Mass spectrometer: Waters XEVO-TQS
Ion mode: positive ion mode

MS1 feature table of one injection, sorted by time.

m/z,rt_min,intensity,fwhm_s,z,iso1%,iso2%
116.010,9.13,4.1e7,14,-,-,-
744.581,9.13,4.0e7,27,-,-,-
499.566,9.13,3.8e7,22,-,-,-
849.382,9.13,3.8e7,24,-,-,-
849.190,9.13,3.8e7,27,-,-,-
849.446,9.13,3.8e7,24,-,-,-
761.482,9.13,3.7e7,24,-,-,-
717.116,9.13,3.7e7,22,-,-,-
115.818,9.13,3.7e7,14,-,-,-
551.682,9.13,3.6e7,18,-,-,-
849.062,9.13,3.5e7,18,-,-,-
848.998,9.13,3.5e7,20,-,-,-
499.694,9.13,3.3e7,8,-,-,-
744.709,9.13,3.2e7,20,-,-,-
362.419,9.16,9.3e7,128,-,-,-
521.398,9.16,5.9e7,98,-,-,-
499.438,9.16,4.7e7,24,-,-,-
499.310,9.16,4.6e7,98,-,-,-
543.423,9.16,4.5e7,27,-,-,-
744.453,9.16,4.5e7,27,-,-,-
744.197,9.16,4.5e7,27,-,-,-
744.389,9.16,4.4e7,27,-,-,-
700.598,9.16,4.4e7,29,-,-,-
499.502,9.16,4.3e7,22,-,-,-
759.946,9.16,4.1e7,20,-,-,-
584.270,9.16,4.1e7,20,-,-,-
761.226,9.16,4.1e7,22,-,-,-
543.679,9.16,4.0e7,24,-,-,-
744.133,9.16,4.0e7,22,-,-,-
254.013,9.16,3.9e7,20,-,-,-
820.701,9.16,3.9e7,16,-,-,-
849.574,9.16,3.9e7,24,-,-,-
820.125,9.16,3.7e7,18,-,-,-
849.510,9.16,3.6e7,20,-,-,-
760.970,9.16,3.6e7,22,-,-,-
543.807,9.16,3.6e7,20,-,-,-
717.372,9.16,3.6e7,20,-,-,-
744.645,9.16,3.5e7,20,-,-,-
717.308,9.16,3.5e7,16,-,-,-
253.564,9.16,3.4e7,12,-,-,-
717.436,9.16,3.4e7,18,-,-,-
832.673,9.16,3.4e7,16,-,-,-
499.182,9.16,3.2e7,14,-,-,-
521.462,9.19,5.8e7,27,-,-,-
491.627,9.19,4.0e7,12,-,-,-
700.726,9.19,3.7e7,22,-,-,-
251.451,9.19,3.6e7,22,-,-,-
543.039,9.19,3.5e7,18,-,-,-
499.246,9.19,3.5e7,20,-,-,-
146.302,9.23,9.2e7,14,-,-,-
147.839,9.23,8.6e7,12,-,-,-
147.775,9.23,8.2e7,12,-,-,-
147.967,9.23,8.1e7,14,-,-,-
148.031,9.23,8.1e7,12,-,-,-
147.903,9.23,7.8e7,14,-,-,-
148.095,9.23,7.6e7,12,-,-,-
147.711,9.23,7.5e7,14,-,-,-
147.647,9.23,7.3e7,14,-,-,-
147.583,9.23,6.8e7,12,-,-,-
148.159,9.23,6.7e7,14,-,-,-
148.223,9.23,6.1e7,14,-,-,-
326.946,9.23,3.5e7,8,-,-,-
171.469,9.26,1.0e8,8,-,-,-
172.302,9.26,9.9e7,8,-,-,-
173.839,9.26,8.2e7,8,-,-,-
173.967,9.26,7.6e7,8,-,-,-
174.031,9.26,7.6e7,8,-,-,-
173.903,9.26,7.6e7,8,-,-,-
174.095,9.26,7.1e7,8,-,-,-
173.711,9.26,7.1e7,8,-,-,-
173.775,9.26,7.1e7,8,-,-,-
174.159,9.26,7.0e7,8,-,-,-
174.223,9.26,6.8e7,8,-,-,-
173.647,9.26,6.4e7,8,-,-,-
172.366,9.26,5.8e7,8,-,-,-
173.583,9.26,5.7e7,8,-,-,-
173.519,9.26,5.4e7,8,-,-,-
174.287,9.26,5.4e7,8,-,-,-
700.086,9.26,5.2e7,31,-,-,-
421.646,9.26,3.9e7,8,-,-,-
421.838,9.26,3.9e7,8,-,-,-
421.582,9.26,3.9e7,8,-,-,-
421.902,9.26,3.8e7,8,-,-,-
423.759,9.26,3.8e7,10,-,-,-
424.079,9.26,3.7e7,8,-,-,-
423.951,9.26,3.7e7,10,-,-,-
422.030,9.26,3.7e7,8,-,-,-
423.630,9.26,3.6e7,8,-,-,-
423.823,9.26,3.6e7,10,-,-,-
423.887,9.26,3.5e7,10,-,-,-
421.966,9.26,3.4e7,8,-,-,-
421.518,9.26,3.4e7,8,-,-,-
423.566,9.26,3.4e7,10,-,-,-
422.094,9.26,3.3e7,8,-,-,-
421.710,9.26,3.2e7,8,-,-,-
697.781,9.30,6.5e7,6,-,-,-
699.958,9.30,5.8e7,20,-,-,-
697.717,9.30,5.8e7,6,-,-,-
697.909,9.30,5.7e7,6,-,-,-
700.022,9.30,5.6e7,27,-,-,-
